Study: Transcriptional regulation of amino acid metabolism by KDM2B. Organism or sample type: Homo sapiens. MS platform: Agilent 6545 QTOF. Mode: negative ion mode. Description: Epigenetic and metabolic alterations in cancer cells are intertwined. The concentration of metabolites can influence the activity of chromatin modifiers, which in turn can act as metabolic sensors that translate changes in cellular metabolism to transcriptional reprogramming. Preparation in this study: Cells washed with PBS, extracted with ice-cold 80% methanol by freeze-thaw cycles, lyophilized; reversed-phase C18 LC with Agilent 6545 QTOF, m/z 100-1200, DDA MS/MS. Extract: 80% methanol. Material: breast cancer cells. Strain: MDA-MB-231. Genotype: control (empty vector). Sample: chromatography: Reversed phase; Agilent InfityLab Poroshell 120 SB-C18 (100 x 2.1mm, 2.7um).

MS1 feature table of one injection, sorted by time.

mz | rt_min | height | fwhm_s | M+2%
642.3216 | 6.02 | 1.5e5 | 4 | 8
225.0877 | 6.02 | 5.6e4 | 6 | -
176.0239 | 6.02 | 5.4e4 | 9 | -
452.1675 | 6.02 | 4.1e4 | 4 | -
187.0604 | 6.02 | 3.8e4 | 17 | -
336.1562 | 6.05 | 2.2e5 | 4 | 3
117.0179 | 6.05 | 1.3e5 | 11 | -
422.1580 | 6.06 | 1.1e5 | 4 | -
245.1032 | 6.09 | 1.6e5 | 12 | -
318.1092 | 6.09 | 8.7e4 | 4 | -
243.0875 | 6.10 | 5.6e4 | 51 | -
169.9907 | 6.11 | 1.5e5 | 4 | -
126.0007 | 6.11 | 1.2e5 | 4 | -
261.0419 | 6.13 | 3.1e5 | 37 | -
352.1616 | 6.14 | 4.2e4 | 4 | -
176.0362 | 6.15 | 3.9e4 | 4 | -
293.1506 | 6.16 | 2.5e5 | 4 | -
327.1350 | 6.17 | 8.8e4 | 4 | -
199.0716 | 6.17 | 4.5e4 | 5 | -
117.0179 | 6.18 | 1.4e5 | 16 | -
356.1832 | 6.19 | 9.2e4 | 4 | -
145.0495 | 6.20 | 1.6e5 | 4 | -
98.0233 | 6.20 | 7.5e4 | 374 | -
766.1089 | 6.20 | 4.1e4 | 27 | -
221.8510 | 6.20 | 4.0e4 | 2 | -
197.0426 | 6.21 | 3.1e5 | 6 | -
187.0135 | 6.21 | 1.1e5 | 6 | -
147.0286 | 6.21 | 8.8e4 | 5 | -
274.9862 | 6.21 | 4.7e4 | 4 | -
235.0802 | 6.22 | 1.5e5 | 5 | -
281.1005 | 6.22 | 4.5e4 | 4 | -
85.0644 | 6.22 | 3.8e4 | 5 | -
411.1277 | 6.24 | 1.1e5 | 4 | -
273.0982 | 6.24 | 5.9e4 | 3 | -
101.0038 | 6.25 | 1.6e5 | 18 | -
382.5512 | 6.28 | 3.3e5 | 38 | -
905.4757 | 6.28 | 1.7e5 | 4 | 13
201.0761 | 6.28 | 1.0e5 | 69 | -
229.0716 | 6.29 | 3.6e4 | 45 | -
220.0294 | 6.30 | 8.1e4 | 18 | -
255.0262 | 6.32 | 3.8e4 | 14 | -
462.1142 | 6.33 | 6.0e4 | 4 | -
92.9266 | 6.33 | 4.5e4 | 4 | -
190.0179 | 6.34 | 7.4e4 | 187 | -
443.1704 | 6.34 | 5.8e4 | 3 | 27
233.0428 | 6.34 | 4.5e4 | 15 | -
166.9232 | 6.34 | 3.7e4 | 304 | -
287.1251 | 6.36 | 1.0e5 | 4 | -
172.0970 | 6.38 | 3.9e4 | 5 | -
299.1171 | 6.39 | 5.6e4 | 4 | -
92.9943 | 6.40 | 4.4e4 | 2 | -
535.0842 | 6.41 | 5.3e4 | 32 | -
130.9913 | 6.42 | 6.7e4 | 4 | -
346.1291 | 6.42 | 5.8e4 | 4 | -
345.1328 | 6.42 | 4.4e4 | 3 | -
235.0222 | 6.43 | 7.6e4 | 87 | -
339.1023 | 6.49 | 1.1e5 | 4 | -
699.3219 | 6.50 | 1.6e5 | 4 | -
390.1682 | 6.51 | 3.3e5 | 4 | 4
500.3093 | 6.51 | 2.0e5 | 4 | 6
302.1516 | 6.53 | 3.0e5 | 4 | -
295.1121 | 6.54 | 1.4e5 | 3 | -
599.3522 | 6.55 | 8.6e4 | 4 | 6
331.1402 | 6.55 | 5.3e4 | 46 | -
92.9266 | 6.57 | 4.8e4 | 15 | -
630.7865 | 6.58 | 1.4e5 | 4 | -
376.1185 | 6.58 | 4.3e4 | 4 | -
101.0230 | 6.59 | 1.4e5 | 306 | -
784.1510 | 6.61 | 3.0e5 | 13 | 8
188.0217 | 6.61 | 5.1e4 | 45 | -
356.0922 | 6.62 | 1.4e5 | 4 | -
243.0875 | 6.63 | 6.5e4 | 28 | -
309.1132 | 6.64 | 1.1e5 | 4 | -
358.1984 | 6.64 | 5.2e4 | 5 | -
131.0337 | 6.66 | 6.5e4 | 9 | -
254.0671 | 6.66 | 4.6e4 | 31 | -
364.1883 | 6.66 | 4.4e4 | 4 | -
92.9944 | 6.67 | 4.5e4 | 14 | -
706.2183 | 6.68 | 9.6e4 | 4 | 14
428.2513 | 6.68 | 5.2e4 | 5 | -
228.0433 | 6.69 | 7.8e4 | 4 | -
812.3234 | 6.70 | 1.5e5 | 4 | 10
290.1250 | 6.70 | 4.7e4 | 4 | -
439.2193 | 6.70 | 4.6e4 | 4 | -
316.1876 | 6.72 | 9.0e4 | 4 | -
389.1875 | 6.72 | 4.4e4 | 4 | -
163.0389 | 6.73 | 1.5e5 | 10 | -
330.1678 | 6.73 | 4.5e4 | 4 | -
180.8987 | 6.73 | 4.3e4 | 103 | -
396.1871 | 6.73 | 4.1e4 | 4 | -
680.3179 | 6.74 | 1.2e5 | 4 | -
279.1480 | 6.74 | 5.3e4 | 4 | 37
402.1340 | 6.76 | 4.5e4 | 4 | -
363.1129 | 6.80 | 9.6e4 | 4 | 31
687.3271 | 6.80 | 5.0e4 | 4 | -
395.1232 | 6.80 | 3.9e4 | 3 | -
131.0337 | 6.82 | 6.8e4 | 11 | -
309.1131 | 6.83 | 1.1e5 | 4 | -
154.0134 | 6.84 | 5.2e4 | 5 | -
200.0383 | 6.84 | 4.7e4 | 5 | -
243.0875 | 6.85 | 6.6e4 | 16 | -
231.0500 | 6.89 | 3.8e4 | 8 | -
270.0260 | 6.90 | 1.0e5 | 5 | -
158.0110 | 6.90 | 4.5e4 | 68 | -
330.1679 | 6.90 | 4.4e4 | 4 | -
487.1959 | 6.95 | 1.2e5 | 4 | -
472.2418 | 6.95 | 9.0e4 | 4 | -
215.0923 | 6.95 | 3.3e5 | 43 | -
244.0285 | 6.95 | 6.1e4 | 5 | -
342.1674 | 6.95 | 5.2e4 | 7 | -
241.1188 | 6.96 | 2.2e5 | 4 | -
146.9376 | 6.96 | 1.0e5 | 98 | -
759.3904 | 6.98 | 5.3e4 | 4 | -
229.1078 | 7.00 | 1.2e5 | 30 | -
704.3438 | 7.00 | 3.9e4 | 4 | 11
176.9351 | 7.01 | 1.2e5 | 56 | -
470.2622 | 7.01 | 4.8e4 | 3 | -
179.0340 | 7.02 | 3.9e4 | 5 | -
698.7873 | 7.02 | 3.7e4 | 3 | -
505.1982 | 7.03 | 1.4e5 | 4 | 5
385.2463 | 7.03 | 6.9e4 | 4 | -
300.1933 | 7.04 | 3.2e5 | 4 | -
185.0269 | 7.04 | 2.4e5 | 12 | -
158.0812 | 7.05 | 1.1e5 | 5 | -
362.1762 | 7.07 | 2.3e5 | 5 | 4
164.9263 | 7.07 | 1.2e5 | 49 | -
599.3521 | 7.07 | 1.5e5 | 4 | 6
257.1031 | 7.07 | 6.2e4 | 116 | -
145.0495 | 7.08 | 1.2e5 | 31 | -
419.1609 | 7.08 | 6.7e4 | 4 | -
92.9944 | 7.10 | 4.7e4 | 14 | -
115.9193 | 7.10 | 4.2e4 | 374 | -
764.8398 | 7.12 | 3.0e5 | 4 | -
130.0159 | 7.12 | 5.2e4 | 41 | -
279.1480 | 7.13 | 1.8e5 | 4 | 33
295.1120 | 7.13 | 6.7e4 | 4 | -
311.1594 | 7.13 | 5.3e4 | 4 | -
343.0966 | 7.14 | 1.3e5 | 4 | -
455.2520 | 7.16 | 2.0e5 | 5 | -
599.3521 | 7.18 | 7.9e4 | 4 | 5
719.3445 | 7.18 | 6.3e4 | 4 | -
189.0182 | 7.19 | 6.1e4 | 151 | -
158.0112 | 7.19 | 4.7e4 | 10 | -
364.1521 | 7.20 | 5.6e4 | 4 | -
463.2209 | 7.20 | 4.0e4 | 5 | -
239.0753 | 7.22 | 4.3e4 | 23 | -
659.2550 | 7.22 | 3.7e4 | 4 | -
585.2197 | 7.23 | 1.7e5 | 4 | 8
130.0497 | 7.23 | 5.9e4 | 5 | -
238.0717 | 7.24 | 3.8e5 | 25 | -
164.9263 | 7.24 | 1.1e5 | 67 | -
120.0443 | 7.24 | 4.7e4 | 24 | -
440.2141 | 7.24 | 3.8e4 | 4 | -
252.0880 | 7.25 | 3.1e5 | 4 | -
321.1089 | 7.25 | 5.8e4 | 4 | -
168.8352 | 7.25 | 4.3e4 | 158 | -
399.2736 | 7.26 | 4.4e4 | 4 | -
339.1021 | 7.27 | 6.1e4 | 5 | -
243.0875 | 7.29 | 4.8e4 | 36 | -
244.0854 | 7.29 | 4.2e4 | 5 | -
277.1558 | 7.30 | 9.2e4 | 4 | -
300.1933 | 7.30 | 5.1e4 | 4 | -
158.0810 | 7.32 | 1.4e5 | 5 | -
135.0440 | 7.32 | 5.4e4 | 6 | -
716.3116 | 7.32 | 5.0e4 | 4 | -
344.1830 | 7.32 | 4.8e4 | 4 | -
323.0703 | 7.33 | 1.2e5 | 5 | -
317.1239 | 7.34 | 9.4e4 | 21 | -
804.3559 | 7.34 | 5.6e4 | 4 | -
271.1185 | 7.34 | 4.5e4 | 41 | -
747.3382 | 7.34 | 4.4e4 | 4 | -
239.0591 | 7.35 | 1.8e5 | 5 | -
221.9465 | 7.35 | 4.3e4 | 200 | -
170.8321 | 7.37 | 6.2e4 | 158 | -
273.0168 | 7.37 | 1.3e5 | 48 | -
605.2616 | 7.37 | 5.2e4 | 4 | -
316.1874 | 7.40 | 1.1e5 | 4 | -
245.1032 | 7.40 | 4.3e4 | 7 | -
287.1136 | 7.44 | 7.8e4 | 40 | -
239.0923 | 7.44 | 4.9e4 | 21 | -
581.7372 | 7.47 | 1.5e5 | 5 | -
717.8734 | 7.47 | 8.8e4 | 4 | -
358.1984 | 7.48 | 8.7e4 | 4 | -
546.2200 | 7.48 | 8.3e4 | 4 | -
375.1659 | 7.48 | 8.2e4 | 13 | -
244.0855 | 7.49 | 4.3e4 | 5 | -
421.1376 | 7.50 | 5.7e4 | 4 | -
172.0970 | 7.51 | 7.5e4 | 5 | -
277.1558 | 7.53 | 3.8e5 | 4 | 1
435.2258 | 7.53 | 9.2e4 | 4 | -
254.0219 | 7.55 | 1.5e5 | 4 | -
590.7682 | 7.56 | 4.3e4 | 4 | -
273.0982 | 7.57 | 1.9e5 | 25 | -
187.0604 | 7.57 | 5.3e4 | 8 | -
334.1773 | 7.59 | 9.5e4 | 4 | -
202.0376 | 7.61 | 9.3e4 | 178 | -
644.3529 | 7.62 | 4.3e4 | 4 | -
780.8516 | 7.63 | 1.4e5 | 4 | -
145.0495 | 7.63 | 9.2e4 | 12 | -
170.9863 | 7.64 | 4.3e4 | 45 | -
